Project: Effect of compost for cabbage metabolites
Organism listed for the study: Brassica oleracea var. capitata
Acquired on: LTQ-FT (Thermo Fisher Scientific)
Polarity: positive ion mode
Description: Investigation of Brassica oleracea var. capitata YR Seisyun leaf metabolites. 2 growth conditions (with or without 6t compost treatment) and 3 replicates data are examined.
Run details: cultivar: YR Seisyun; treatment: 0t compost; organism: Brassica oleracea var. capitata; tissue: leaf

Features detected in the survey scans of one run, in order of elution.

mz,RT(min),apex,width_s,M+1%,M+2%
1139.694,53.36,1.5e4,34,-,-
223.536,53.36,1.3e4,42,-,-
236.177,53.36,1.2e4,42,-,-
726.408,53.36,1.1e4,33,-,-
724.477,53.36,8.0e3,13,-,-
839.642,53.39,1.3e4,38,-,-
1124.797,53.39,1.2e4,29,-,-
641.270,53.39,1.1e4,32,-,-
188.019,53.42,2.9e4,28,-,-
430.371,53.42,2.2e4,48,-,-
827.492,53.42,1.7e4,16,-,-
189.018,53.42,1.7e4,23,-,-
727.395,53.42,1.3e4,67,-,-
541.280,53.42,9.4e3,13,-,-
727.303,53.42,7.8e3,11,-,-
612.289,53.42,7.7e3,26,-,-
1126.616,53.42,7.7e3,24,-,-
223.537,53.42,7.0e3,13,-,-
1036.430,53.44,1.4e4,32,-,-
376.051,53.44,8.8e3,10,-,-
1102.637,53.44,8.1e3,11,-,-
1103.616,53.44,5.4e3,10,-,-
309.997,53.47,2.6e4,21,-,-
378.019,53.47,1.5e4,18,-,-
377.047,53.47,1.3e4,7,-,-
1443.405,53.47,1.0e4,18,-,-
188.019,53.50,2.7e4,13,-,-
609.238,53.50,1.3e4,48,-,-
539.633,53.50,1.1e4,16,-,-
223.530,53.50,4.9e3,11,-,-
363.181,53.53,2.0e4,74,-,-
397.383,53.53,1.5e4,73,-,-
810.436,53.53,1.2e4,42,-,-
818.915,53.53,1.1e4,23,-,-
925.272,53.53,7.4e3,11,-,-
561.871,53.53,6.7e3,15,-,-
495.100,53.53,5.2e3,13,-,-
817.613,53.53,5.1e3,15,-,-
1140.698,53.55,9.0e3,10,-,-
304.647,53.55,8.3e3,23,-,-
